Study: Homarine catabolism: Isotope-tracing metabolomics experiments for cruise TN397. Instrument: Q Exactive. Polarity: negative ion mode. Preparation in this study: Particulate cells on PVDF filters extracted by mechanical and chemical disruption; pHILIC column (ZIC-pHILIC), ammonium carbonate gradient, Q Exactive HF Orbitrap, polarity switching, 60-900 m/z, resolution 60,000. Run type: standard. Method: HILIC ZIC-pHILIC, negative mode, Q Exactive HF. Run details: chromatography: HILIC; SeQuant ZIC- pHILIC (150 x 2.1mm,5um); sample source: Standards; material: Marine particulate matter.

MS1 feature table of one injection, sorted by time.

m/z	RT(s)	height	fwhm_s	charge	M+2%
167.0568	1223	6.7e4	17	-	-
220.0838	1223	5.0e4	47	-	-
178.0730	1223	4.9e4	35	-	-
112.0029	1223	4.6e4	20	-	-
145.0399	1223	4.3e4	12	-	-
121.0398	1224	3.6e5	49	-	-
137.0347	1224	2.2e5	110	-	-
101.0346	1224	1.4e5	187	-	-
109.9410	1224	8.6e4	45	-	-
148.0621	1224	7.1e4	26	-	-
155.0454	1224	6.9e4	27	-	-
218.1046	1224	4.1e4	6	-	-
180.0410	1224	3.9e4	7	-	-
139.0616	1224	3.8e4	5	-	-
61.9982	1225	8.8e4	7	-	-
61.0270	1225	7.7e4	8	-	-
206.0680	1225	4.2e4	5	-	-
160.0703	1225	4.2e4	16	-	-
80.0005	1225	3.9e4	5	-	-
135.9442	1226	4.5e5	121	-	-
214.0804	1226	6.4e4	21	-	-
164.0652	1226	6.1e4	91	-	-
182.0467	1226	5.8e4	6	-	-
61.0083	1226	5.7e4	48	-	-
255.1004	1226	4.5e4	12	-	-
138.0664	1227	2.7e5	62	-	-
117.0448	1227	7.6e4	8	-	-
156.0407	1227	5.4e4	13	-	-
218.0682	1227	4.7e4	28	-	-
61.0099	1227	4.4e4	10	-	-
108.0274	1227	3.9e4	20	-	-
226.0733	1227	3.8e4	38	-	-
99.0189	1227	4.0e5	60	-	-
137.9397	1227	1.9e5	67	-	-
114.0550	1227	5.1e4	26	-	-
110.0369	1227	5.0e4	10	-	-
263.9120	1227	3.8e4	6	-	-
133.9843	1228	1.5e5	65	-	-
114.0186	1230	1.9e5	127	-	-
61.0042	1232	8.6e4	15	-	-
103.0390	1232	5.5e4	110	-	-
82.0480	1232	4.9e4	10	-	-
69.0163	1233	5.6e4	27	-	-
68.0242	1233	5.4e4	13	-	-
119.0479	1233	4.8e4	34	-	-
117.9277	1233	4.6e4	37	-	-
164.0571	1233	4.0e4	31	-	-
96.0080	1234	1.8e5	131	-	-
189.0414	1234	4.9e4	7	-	-
146.0352	1236	1.8e5	41	-	-
107.0369	1236	9.1e4	17	-	-
61.0270	1236	8.5e4	6	-	-
61.0088	1236	6.2e4	32	-	-
168.0773	1236	5.4e4	27	-	-
121.0033	1236	4.5e4	64	-	-
158.0547	1236	4.0e4	6	-	-
98.0237	1237	4.0e5	115	-	-
146.0463	1237	5.8e4	19	-	-
96.9763	1237	5.7e4	63	-	-
210.0593	1237	5.7e4	66	-	-
242.1048	1237	4.2e4	29	-	-
216.0890	1238	1.3e5	45	-	-
115.0291	1238	8.9e4	123	-	-
211.0736	1238	6.5e4	67	-	-
131.0435	1238	5.7e4	32	-	-
219.0886	1238	5.1e4	61	-	-
232.0840	1238	4.6e4	26	-	-
153.0662	1238	4.3e4	41	-	-
136.0144	1239	4.5e4	10	-	-
102.0550	1240	4.2e4	19	-	-
263.9121	1240	4.4e4	17	-	-
182.0468	1241	4.1e4	16	-	-
61.9960	1242	4.9e5	59	-	-
283.2646	1242	5.0e4	103	-	-
272.9246	1242	4.4e4	7	-	-
107.0369	1245	9.4e4	15	-	-
158.0546	1245	4.6e4	8	-	-
119.0479	1245	3.8e4	18	-	-
99.0077	1246	5.7e4	19	-	-
88.0393	1246	4.7e4	14	-	-
82.0481	1246	4.3e4	18	-	-
61.0270	1247	8.6e4	9	-	-
141.0006	1247	3.9e4	18	-	-
99.0553	1248	5.9e4	170	-	-
222.9298	1248	4.5e4	87	-	-
77.0134	1248	3.8e4	7	-	-
132.9834	1250	4.7e5	5	-	-
207.9530	1250	4.5e4	35	-	-
61.0050	1251	6.3e4	5	-	-
103.0291	1251	4.5e4	67	-	-
149.0825	1251	3.9e4	8	-	-
61.0359	1252	8.8e4	49	-	-
112.9845	1252	5.3e4	127	-	-
241.0844	1252	4.9e4	55	-	-
124.0143	1252	4.4e4	51	-	-
61.0367	1252	4.3e4	6	-	-
101.0233	1253	3.3e5	377	-	-
61.0039	1253	7.6e4	21	-	-
214.0800	1253	4.7e4	26	-	-
61.0167	1255	4.8e5	13	-	-
61.0269	1255	7.1e4	7	-	-
239.1055	1259	3.8e4	32	-	-
93.0083	1260	4.5e5	8	-	-
205.1596	1260	5.3e4	7	-	-
61.0265	1261	7.1e4	18	-	-
188.9540	1261	4.3e4	21	-	-
83.9930	1262	1.0e5	14	-	-
190.0618	1263	5.2e4	52	-	-
215.0740	1263	4.4e4	49	-	-
124.0395	1263	4.2e4	14	-	-
146.0716	1264	1.7e5	127	-	-
118.0037	1264	6.3e4	16	-	-
114.0550	1264	5.4e4	49	-	-
108.0323	1264	4.7e4	14	-	-
110.0370	1264	4.1e4	10	-	-
133.0510	1265	4.8e5	198	-	-
144.0559	1265	1.9e5	154	-	-
96.0556	1265	1.9e5	172	-	-
207.0885	1265	5.5e4	77	-	-
230.1048	1265	5.3e4	39	-	-
192.0775	1265	5.1e4	12	-	-
160.0703	1265	4.8e4	33	-	-
156.9424	1265	4.5e4	22	-	-
124.0588	1265	4.4e4	20	-	-
168.0772	1265	3.9e4	27	-	-
111.0553	1266	3.8e5	18	-	-
167.0568	1266	7.2e4	83	-	-
135.0384	1266	6.4e4	131	-	-
131.0434	1266	5.1e4	26	-	-
157.0115	1266	4.9e4	22	-	-
139.0617	1266	4.6e4	11	-	-
189.0414	1266	3.9e4	25	-	-
103.0291	1268	3.8e4	12	-	-
256.9469	1269	5.5e4	45	-	-
182.0468	1269	5.1e4	8	-	-
229.0844	1269	4.7e4	29	-	-
119.0479	1271	3.8e4	15	-	-
255.1003	1274	5.6e4	52	-	-
188.0936	1274	5.3e4	33	-	-
122.0238	1274	5.3e4	17	-	-
93.0196	1274	5.2e4	37	-	-
220.0838	1274	4.9e4	17	-	-
182.0468	1274	4.3e4	5	-	-
115.0291	1276	9.4e4	36	-	-
123.0667	1276	4.6e4	12	-	-
88.0393	1276	4.5e4	9	-	-
131.0607	1276	3.8e4	6	-	-
146.0351	1277	1.9e5	7	-	-
164.0571	1277	5.3e4	37	-	-
134.0544	1277	4.4e4	14	-	-
117.9277	1277	3.9e4	5	-	-
136.0143	1278	5.2e4	95	-	-
109.0033	1279	6.7e4	47	-	-
69.0163	1279	6.2e4	11	-	-
188.0463	1279	3.8e4	12	-	-
107.0369	1280	8.4e4	8	-	-
110.0369	1280	3.9e4	7	-	-
100.9982	1281	5.1e4	26	-	-
226.0735	1282	4.4e4	13	-	-
152.0458	1283	2.3e5	158	-	-
144.0195	1283	6.1e4	55	-	-
213.0732	1283	5.7e4	10	-	-
101.0233	1283	3.3e5	36	-	-
75.9934	1283	3.2e5	54	-	-
82.9598	1283	7.5e4	25	-	-
218.0682	1283	5.0e4	43	-	-
126.0187	1283	4.8e4	105	-	-
164.9388	1283	4.4e4	13	-	-
214.0797	1283	4.4e4	28	-	-
141.0007	1283	4.0e4	31	-	-
61.0089	1285	6.7e4	80	-	-
61.0174	1287	4.3e5	11	-	-
121.0510	1288	3.8e5	7	-	-
61.9981	1289	8.4e4	4	-	-
143.0454	1289	4.9e4	10	-	-
170.0466	1291	5.6e4	35	-	-
111.0190	1292	2.8e5	133	-	-
84.0080	1292	1.8e5	235	-	-
207.9531	1292	5.0e4	15	-	-
98.0237	1293	4.3e5	24	-	-
139.0617	1293	4.2e4	25	-	-
88.0393	1293	4.1e4	9	-	-
180.0410	1293	3.9e4	7	-	-
194.0566	1294	5.5e4	7	-	-
283.2647	1294	4.9e4	19	-	-
119.0434	1294	4.8e4	24	-	-
122.0239	1294	4.6e4	12	-	-
119.0479	1294	3.8e4	13	-	-
61.0270	1295	8.4e4	32	-	-
69.0163	1296	5.4e4	13	-	-
157.0115	1296	4.3e4	11	-	-
126.0664	1296	4.2e4	6	-	-
229.0844	1296	4.2e4	22	-	-
68.0243	1297	5.4e4	28	-	-
174.0417	1297	4.3e4	17	-	-
137.0348	1300	2.7e5	92	-	-
162.0302	1300	6.1e4	97	-	-
256.9468	1300	4.3e4	8	-	-
217.0729	1301	5.0e4	28	-	-
61.0431	1301	4.5e4	8	-	-
